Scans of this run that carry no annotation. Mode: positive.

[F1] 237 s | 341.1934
91.0554 86
102.9757 10
105.0514 36
105.0664 40
113.0947 21
117.0546 30
159.1184 32
171.0108 16
177.9970 31
185.0334 47
186.0267 31
186.0618 27
196.0519 23
219.1161 12
220.2147 24
255.1046 29
259.9254 29
267.1418 28
294.2678 24
303.1566 24
331.1924 24
341.1956 999

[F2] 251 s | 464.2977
81.0694 21
83.0858 13
85.1016 22
87.0448 15
89.0599 130
95.0854 21
97.1003 13
107.0705 11
109.0988 15
133.0850 58
144.0750 17
146.0943 11
166.0895 19
177.1121 41
183.1734 42
184.1755 11
188.1040 15
221.1383 12
227.1999 999
228.2039 163
271.2242 15
333.1852 18
377.2167 21
461.2640 10

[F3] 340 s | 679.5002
89.0599 78
133.0850 71
177.1137 26
221.1379 12
309.2778 999
310.2810 215
311.2876 33
353.3064 15
441.3560 11
675.4677 29
676.4682 101
677.4714 20
679.4977 10

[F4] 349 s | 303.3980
79.0884 434
81.0673 919
81.1059 999
82.0774 156
83.0837 191
91.0936 354
93.1092 805
95.0887 375
95.1280 687
105.1145 302
107.1324 312
109.1459 246
119.1344 725
120.1418 201
121.1176 350
121.1528 420
123.1339 278
130.1314 149
131.1425 270
133.1557 520
135.1755 281
137.1528 326
145.1616 191
147.1764 510
159.1880 139
161.2049 257
187.2236 257
201.2489 343

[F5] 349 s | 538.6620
81.1043 278
89.0972 796
95.1272 354
103.0875 175
109.1474 159
133.1425 761
144.1393 282
166.1610 173
177.1884 505
210.2082 163
283.2866 167
287.2653 354
513.5610 159
521.6265 999
522.6451 207
535.5609 282
536.5673 441
537.0729 292
538.6627 276

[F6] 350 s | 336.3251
109.1248 17
150.1227 62
151.1276 11
152.1400 37
164.1417 16
194.1223 48
195.1304 96
224.1751 705
225.1782 57
336.3245 999

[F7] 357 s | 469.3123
187.0617 10
231.0796 7
311.2894 22
469.3128 999

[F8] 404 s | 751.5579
133.0842 11
171.1375 255
172.1407 32
199.1689 999
200.1727 97
227.2001 973
228.2027 126
229.2046 11
243.1968 17
255.2316 231
256.2341 32
271.2270 18
331.2457 13
359.2778 13

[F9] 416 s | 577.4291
89.0598 42
95.0895 28
109.0997 11
119.0858 11
133.0853 10
135.1144 13
177.1141 15
227.2014 100
228.2100 10
255.2305 155
256.2320 27
310.6730 12
311.1884 11
311.2936 999
312.2969 218
313.3046 20
372.3353 11
390.3418 16
407.3284 13
461.3614 12
557.4554 18
575.3856 27

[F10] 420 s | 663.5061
171.1375 96
172.1407 12
199.1689 999
200.1728 108
227.2001 971
228.2034 133
229.2065 17
255.2313 91
339.3242 13

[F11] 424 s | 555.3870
84.0812 6
105.0587 9
117.0900 7
137.1353 6
149.1363 6
155.0802 6
163.1151 7
186.1012 6
187.0957 6
190.1179 6
207.0571 6
227.2005 68
255.2319 13
258.0571 7
264.2785 9
278.8777 9
281.2361 7
413.8239 6
423.3328 5
442.7805 5
486.0750 6
509.3764 6
520.4954 6
527.4012 6
539.4396 6
552.9149 6
553.4065 7
555.3872 999

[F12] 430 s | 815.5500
117.0908 6
227.1999 40
228.2031 23
457.2716 12
501.3076 10
531.3455 12
545.3279 9
561.3195 5
589.3547 161
590.3572 45
591.3637 14
615.3707 13
616.3673 6
811.5958 58
812.5945 60
813.5779 49
813.6577 6
815.5502 999

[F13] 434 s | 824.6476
85.1014 9
95.0856 13
107.0820 7
109.1063 6
117.0733 6
117.0917 8
119.0845 9
129.0686 9
133.0988 10
171.1373 76
199.1691 42
227.2001 543
228.2010 52
255.2311 21
264.2650 6
271.2369 6
283.2634 71
284.2663 38
311.2905 9
315.2620 7
359.2945 8
612.9423 6
701.4904 6
820.5438 22
821.5415 17
824.6491 999

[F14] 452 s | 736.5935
115.1132 15
117.0900 29
143.1066 54
156.1010 19
171.1351 19
173.1211 9
175.1305 10
199.1646 21
223.1509 8
227.1996 362
228.2007 43
255.2408 15
256.2430 13
283.2635 23
311.2945 37
312.2976 14
323.2696 9
367.3554 14
403.3128 15
407.3077 9
499.4481 11
544.8409 8
732.4869 8
733.4793 14
733.9990 10
734.3701 8
734.4962 20
736.5939 999

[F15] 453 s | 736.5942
89.0599 14
99.0842 16
115.0759 35
116.0600 15
118.0502 13
143.1076 83
173.1525 16
175.1338 41
186.1221 16
199.1666 55
200.1678 15
215.1428 15
227.1979 284
228.2040 27
243.1769 21
255.2273 22
273.2571 15
283.2633 22
311.2926 158
312.2954 35
367.3560 44
545.3545 15
618.0084 15
732.5111 14
733.4860 63
733.9966 38
734.4883 21
736.5926 999

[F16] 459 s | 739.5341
171.1383 19
227.1977 7
283.2592 8
309.2729 13
310.2851 11
595.4210 6
736.4848 6
736.5905 8
739.5337 999

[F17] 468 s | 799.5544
99.0801 8
115.1111 9
117.0927 28
175.1321 15
204.1579 8
227.1994 23
228.2046 9
233.1766 10
255.2335 7
256.2361 9
283.2595 17
311.2911 12
413.2577 9
457.2790 18
459.2932 10
485.3058 13
517.2942 22
545.3351 33
546.3163 12
573.3541 22
601.4035 12
795.5146 9
795.5920 16
795.6678 20
796.5463 10
796.6053 26
797.5790 40
799.5542 999

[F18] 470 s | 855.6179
149.0228 6
171.1368 9
199.1691 40
200.1723 17
309.2481 6
309.2798 19
310.2806 25
311.2913 10
573.3622 7
683.4675 12
851.5967 7
851.6653 41
852.6758 46
853.6752 31
855.6169 999

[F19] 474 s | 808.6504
91.0550 11
117.0904 18
168.0932 10
171.1430 17
183.1747 11
199.1678 137
200.1736 9
227.2003 171
243.1412 10
255.2316 200
256.2290 54
261.1585 18
270.1476 22
271.1540 10
283.2582 42
284.2643 20
289.1775 9
309.2781 57
311.2961 48
334.1709 20
352.1728 18
353.1758 14
595.4190 11
763.8339 13
805.5604 11
806.5687 13
806.6208 26
808.6492 999

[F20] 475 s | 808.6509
130.0943 30
145.1035 25
155.0602 26
156.1023 31
171.1365 52
188.1068 25
188.1368 26
199.1691 464
200.1727 132
201.1735 23
227.1985 162
228.2011 44
243.1378 30
255.2309 180
259.1498 24
283.2627 70
284.2702 57
309.2763 342
310.2864 29
311.2940 31
334.1674 81
352.1724 45
353.1730 27
353.1955 27
639.4467 31
805.5552 30
806.6317 174
808.6525 999

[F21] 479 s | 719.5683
199.1689 24
227.2002 999
228.2035 162
229.2075 13
255.2316 982
256.2350 149
257.2383 14
283.2616 18

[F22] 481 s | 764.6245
171.1344 33
172.1415 8
199.1671 11
227.1987 156
228.2023 21
255.2311 188
256.2334 20
283.2586 11
311.2890 15
343.2963 6
359.2831 11
725.1630 5
761.5137 12
764.6243 999

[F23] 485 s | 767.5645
199.1665 19
200.1714 16
227.2017 6
255.2288 6
283.2670 6
309.2773 10
310.2814 13
311.2957 16
312.2996 7
485.3087 8
763.6127 8
764.5570 7
764.6244 52
765.6204 17
767.5638 999

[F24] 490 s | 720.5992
108.0723 8
133.0858 10
171.1397 32
179.1884 7
188.0862 9
199.1678 10
204.1394 8
216.1462 11
218.0915 12
227.1992 189
228.0753 8
228.2021 40
234.1516 8
255.2314 152
256.2301 22
283.2577 17
288.1186 22
306.1378 27
308.2973 8
311.2937 27
313.2930 7
363.1911 16
387.3115 11
455.3326 8
551.5253 7
661.4723 9
717.4860 15
720.5981 999

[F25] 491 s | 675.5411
199.1686 41
227.1999 980
228.2030 132
229.2061 12
255.2311 999
256.2348 145
257.2380 15
283.2623 36

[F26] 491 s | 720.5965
89.0542 5
109.0635 5
117.0938 7
123.0435 9
161.1350 7
177.1199 6
181.0477 7
199.1665 19
204.1560 5
227.1996 176
228.2029 31
229.2180 7
253.2197 6
254.7588 6
255.2323 142
256.2354 26
261.2570 6
284.2625 6
297.2703 8
310.2931 6
311.2944 17
312.2989 6
376.1698 5
395.3832 23
468.2183 6
717.5062 12
718.5886 17
720.5973 999

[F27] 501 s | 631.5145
171.1360 12
199.1682 99
200.1709 18
227.2001 906
228.2034 145
255.2314 999
256.2341 131
257.2365 11
283.2629 132
284.2656 30
311.2901 14

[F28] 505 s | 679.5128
79.0520 27
87.0448 12
95.0878 11
116.0565 11
121.1010 9
154.1722 12
161.1448 13
172.1370 11
175.1491 12
227.2031 21
242.2871 14
280.2688 26
309.2791 61
310.2854 24
311.2920 24
344.0836 10
384.3748 9
511.2679 12
579.9228 9
621.3000 16
664.6255 32
665.6234 14
665.6700 10
676.4639 20
676.5655 44
677.4000 33
677.5840 14
679.5128 999

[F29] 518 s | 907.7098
81.0702 18
95.0867 11
227.2001 999
228.2038 168
229.2073 12
255.2322 207
256.2332 27
283.2621 158
284.2659 45
309.2814 21
311.2935 911
312.2975 215
313.2978 19
315.2506 16
355.3136 12
356.3283 14
359.2784 19
415.3485 11

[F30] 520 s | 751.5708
227.2000 31
228.2058 14
255.2290 15
256.2371 5
283.2618 15
284.2629 6
309.2820 8
310.2776 9
469.3138 8
551.3901 7
748.5177 6
748.6297 229
749.6335 102
751.5701 999

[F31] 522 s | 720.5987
95.0857 11
111.1175 15
124.1181 11
199.1691 169
227.2010 999
228.2023 189
229.2191 12
235.7679 12
255.2321 426
256.2360 65
283.2101 14
283.2628 994
284.2661 154
285.2672 17
308.2909 19
311.2926 129
312.2980 19
327.2911 13
340.1759 12
469.3062 23
470.1148 12
497.3487 19
514.0650 11
525.3737 48
543.3972 12
553.4092 14
705.4451 12
720.5982 513

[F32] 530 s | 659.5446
95.0840 10
199.1673 26
227.1522 11
227.1998 999
228.2031 137
255.2312 685
256.2353 113
257.2353 15
283.2623 981
284.2667 217
285.2695 17
311.2928 25
312.3010 13
657.4456 16

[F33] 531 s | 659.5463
85.1002 15
95.0862 13
199.1683 30
227.1992 999
228.2029 167
229.2119 19
255.2305 455
256.2355 81
283.1810 11
283.2622 958
284.2657 197
285.2654 13
286.2690 13
311.2947 39
657.3606 11

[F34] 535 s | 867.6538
115.1120 5
227.1992 7
255.2319 58
256.2418 10
283.2608 6
292.2802 5
309.2772 32
310.2833 10
311.2935 17
343.1664 5
508.8590 7
533.2469 9
585.4060 5
592.2724 6
593.2744 13
594.2789 5
639.4571 7
762.8448 6
838.9274 6
863.6974 38
864.5834 9
864.7177 37
865.5731 5
865.6423 6
865.7142 32
866.1055 6
867.6552 999

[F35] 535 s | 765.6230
311.2964 8
312.2946 8
509.3913 5
765.6222 999

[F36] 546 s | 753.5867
255.2302 8
311.2993 9
749.6212 8
750.6285 15
751.4850 8
751.6171 12
753.5858 999

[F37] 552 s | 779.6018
227.1949 10
255.2332 12
256.2389 6
283.2643 7
309.2809 10
311.2885 8
551.3865 11
776.6604 92
777.6094 8
777.6640 35
779.6000 999

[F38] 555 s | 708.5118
147.1152 37
212.2397 21
251.0470 81
307.1131 33
311.2969 25
327.0797 253
328.0832 84
383.1413 133
384.1489 44
400.3963 20
439.2027 492
440.2105 84
441.2128 25
495.2670 697
496.2660 252
497.2689 60
551.3290 299
552.3273 55
553.3445 27
607.3904 209
608.3961 65
662.4898 20
663.4528 999
663.8259 20
664.4567 526
665.4572 68
705.4693 19
708.5138 150

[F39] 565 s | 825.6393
283.2631 12
284.2696 10
821.6793 7
822.6838 5
825.6412 999

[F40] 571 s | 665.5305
94.0756 13
163.1072 18
165.1502 6
177.1195 12
227.0861 15
227.2102 17
255.2360 19
309.2882 13
312.3021 17
316.3204 11
330.2531 19
379.2355 10
465.0900 11
466.5614 7
495.2623 27
551.3176 9
552.3305 11
588.4111 10
608.3942 11
628.4828 20
661.1885 17
662.4658 20
663.4398 48
665.5326 999

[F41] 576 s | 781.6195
283.2643 8
525.3812 8
777.6640 5
779.5214 6
779.6371 9
781.6174 999

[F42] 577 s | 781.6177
283.2608 9
284.2686 12
525.3781 8
781.6172 999

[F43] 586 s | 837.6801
311.2994 11
312.3008 15
553.4029 9
833.7354 8
835.5807 8
837.6805 999

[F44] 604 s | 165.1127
83.0619 178
123.0760 94
124.0855 508
125.0694 104
147.0655 91
148.0874 118
150.0677 124
150.0891 67
165.1097 999

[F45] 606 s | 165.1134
84.0542 54
107.0578 67
119.9745 71
123.0927 56
124.0880 324
125.0855 80
126.1378 28
148.0876 407
165.1149 999

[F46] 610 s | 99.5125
87.0044 107
88.0034 128
92.9452 136
96.0076 117
97.0086 999
98.0083 221

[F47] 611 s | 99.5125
74.9363 38
87.0054 30
88.0049 179
88.1080 20
94.9413 54
96.0091 221
97.0095 999
97.0429 18
98.0063 67

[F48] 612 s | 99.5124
87.0070 77
88.0035 134
88.0901 23
92.9499 48
95.9070 48
96.0097 296
96.0775 62
97.0106 999
98.0074 121

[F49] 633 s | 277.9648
167.9203 205
168.9260 413
169.9318 602
179.8791 76
179.9269 94
181.9252 73
183.9135 193
185.9267 264
186.9351 347
187.9340 126
193.9141 62
195.9126 211
201.9232 242
203.9356 431
204.9423 277
205.9506 107
209.8877 92
213.8951 104
213.9224 999
214.9195 67
219.9286 78
231.9315 872
234.9545 83
236.9469 114
253.8810 318
254.9525 183
271.9096 92
276.1444 76

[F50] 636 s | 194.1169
136.0466 112
169.9328 95
169.9505 121
170.9928 52
182.9455 147
194.1156 999

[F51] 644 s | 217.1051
84.9607 109
96.0882 214
113.9604 161
131.9749 101
151.9346 157
174.9564 121
194.9940 101
204.8705 125
205.9358 125
217.1047 999

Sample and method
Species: Homo sapiens
Acquired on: maXis
Treatment: diet with more than 30 types of plants
Method: maXis QTOF LC-MS
Dataset: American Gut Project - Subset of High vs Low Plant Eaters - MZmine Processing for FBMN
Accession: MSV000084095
